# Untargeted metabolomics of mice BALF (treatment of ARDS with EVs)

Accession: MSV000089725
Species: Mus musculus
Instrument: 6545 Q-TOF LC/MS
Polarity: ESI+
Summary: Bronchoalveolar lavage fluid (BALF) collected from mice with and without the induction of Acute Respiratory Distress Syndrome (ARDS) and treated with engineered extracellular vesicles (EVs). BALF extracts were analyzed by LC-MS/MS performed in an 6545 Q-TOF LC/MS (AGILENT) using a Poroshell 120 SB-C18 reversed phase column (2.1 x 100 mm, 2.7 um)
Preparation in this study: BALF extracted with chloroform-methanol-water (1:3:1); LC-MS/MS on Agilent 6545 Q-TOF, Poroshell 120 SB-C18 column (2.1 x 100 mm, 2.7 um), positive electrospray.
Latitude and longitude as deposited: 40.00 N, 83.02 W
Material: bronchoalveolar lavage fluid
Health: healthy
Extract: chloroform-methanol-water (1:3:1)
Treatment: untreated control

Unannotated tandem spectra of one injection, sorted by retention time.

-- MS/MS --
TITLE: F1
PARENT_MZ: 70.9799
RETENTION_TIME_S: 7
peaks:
m/z:70.505; I:0.04
m/z:70.981; I:0.15
m/z:71.013; I:0.05
m/z:71.049; I:1.00
m/z:71.090; I:0.01

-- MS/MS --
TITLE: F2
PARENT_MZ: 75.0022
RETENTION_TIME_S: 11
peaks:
m/z:51.064; I:0.05
m/z:56.964; I:0.39
m/z:60.982; I:0.61
m/z:61.015; I:0.02
m/z:65.976; I:0.62
m/z:66.014; I:0.02
m/z:71.365; I:0.06
m/z:72.938; I:0.14
m/z:75.002; I:1.00

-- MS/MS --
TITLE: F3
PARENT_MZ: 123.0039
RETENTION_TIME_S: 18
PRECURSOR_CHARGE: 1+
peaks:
m/z:60.987; I:0.45
m/z:62.981; I:0.11
m/z:64.997; I:0.18
m/z:75.002; I:0.42
m/z:75.939; I:0.07
m/z:76.933; I:0.09
m/z:76.996; I:1.00
m/z:80.956; I:0.04
m/z:86.960; I:0.34
m/z:89.962; I:0.26
m/z:90.901; I:0.10
m/z:92.994; I:0.17
m/z:95.007; I:0.53
m/z:104.957; I:0.21
m/z:104.989; I:0.03
m/z:111.011; I:0.08
m/z:116.931; I:0.07

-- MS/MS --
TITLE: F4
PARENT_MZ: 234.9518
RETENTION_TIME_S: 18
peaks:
m/z:216.873; I:0.05
m/z:216.947; I:0.80
m/z:234.952; I:1.00

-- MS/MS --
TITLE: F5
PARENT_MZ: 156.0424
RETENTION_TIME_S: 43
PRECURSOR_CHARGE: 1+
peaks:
m/z:56.963; I:0.19
m/z:76.997; I:0.26
m/z:83.976; I:0.22
m/z:84.960; I:0.61
m/z:101.951; I:0.22
m/z:112.054; I:0.75
m/z:119.937; I:0.23
m/z:119.952; I:0.82
m/z:120.953; I:0.57
m/z:137.921; I:1.00
m/z:138.963; I:0.75
m/z:146.914; I:0.98
m/z:151.037; I:0.43
m/z:156.040; I:0.45

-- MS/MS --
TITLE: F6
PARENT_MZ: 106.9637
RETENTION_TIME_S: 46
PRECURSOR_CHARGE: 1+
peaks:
m/z:59.007; I:0.20
m/z:60.986; I:0.12
m/z:62.990; I:0.03
m/z:70.980; I:0.21
m/z:75.002; I:0.23
m/z:75.023; I:0.04
m/z:77.018; I:0.07
m/z:78.982; I:0.02
m/z:78.996; I:0.05
m/z:79.053; I:0.01
m/z:88.953; I:1.00
m/z:89.018; I:0.13
m/z:89.044; I:0.03
m/z:104.946; I:0.03

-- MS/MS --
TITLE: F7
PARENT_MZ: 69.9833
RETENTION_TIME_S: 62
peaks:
m/z:50.003; I:1.00

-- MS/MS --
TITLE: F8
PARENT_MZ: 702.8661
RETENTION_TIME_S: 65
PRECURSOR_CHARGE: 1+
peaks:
m/z:90.977; I:0.13
m/z:158.966; I:0.14
m/z:226.953; I:1.00
m/z:227.956; I:0.01
m/z:294.941; I:0.03
m/z:362.927; I:0.28
m/z:430.916; I:0.18
m/z:431.914; I:0.01
m/z:498.907; I:0.04
m/z:566.887; I:0.01

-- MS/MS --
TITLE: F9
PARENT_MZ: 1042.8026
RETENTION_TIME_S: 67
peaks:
m/z:216.122; I:0.02
m/z:320.315; I:0.03
m/z:519.351; I:0.07
m/z:873.536; I:0.05
m/z:901.395; I:0.02
m/z:1020.669; I:0.09
m/z:1042.805; I:1.00

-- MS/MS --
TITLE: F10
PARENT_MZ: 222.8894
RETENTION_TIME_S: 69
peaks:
m/z:96.921; I:0.16
m/z:164.932; I:0.72
m/z:222.889; I:1.00

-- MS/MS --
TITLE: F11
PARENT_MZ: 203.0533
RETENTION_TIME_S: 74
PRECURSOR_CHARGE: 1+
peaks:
m/z:164.930; I:0.66
m/z:203.054; I:1.00

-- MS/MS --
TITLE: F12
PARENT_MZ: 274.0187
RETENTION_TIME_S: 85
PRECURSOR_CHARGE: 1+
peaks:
m/z:66.896; I:0.05
m/z:80.946; I:0.13
m/z:83.024; I:0.09
m/z:83.040; I:0.02
m/z:124.936; I:0.03
m/z:134.019; I:0.04
m/z:136.048; I:0.41
m/z:136.089; I:0.02
m/z:138.056; I:0.11
m/z:138.079; I:0.02
m/z:144.103; I:1.00
m/z:144.143; I:0.01
m/z:145.054; I:0.02
m/z:146.103; I:0.06
m/z:154.062; I:0.09
m/z:176.044; I:0.04
m/z:180.906; I:0.12
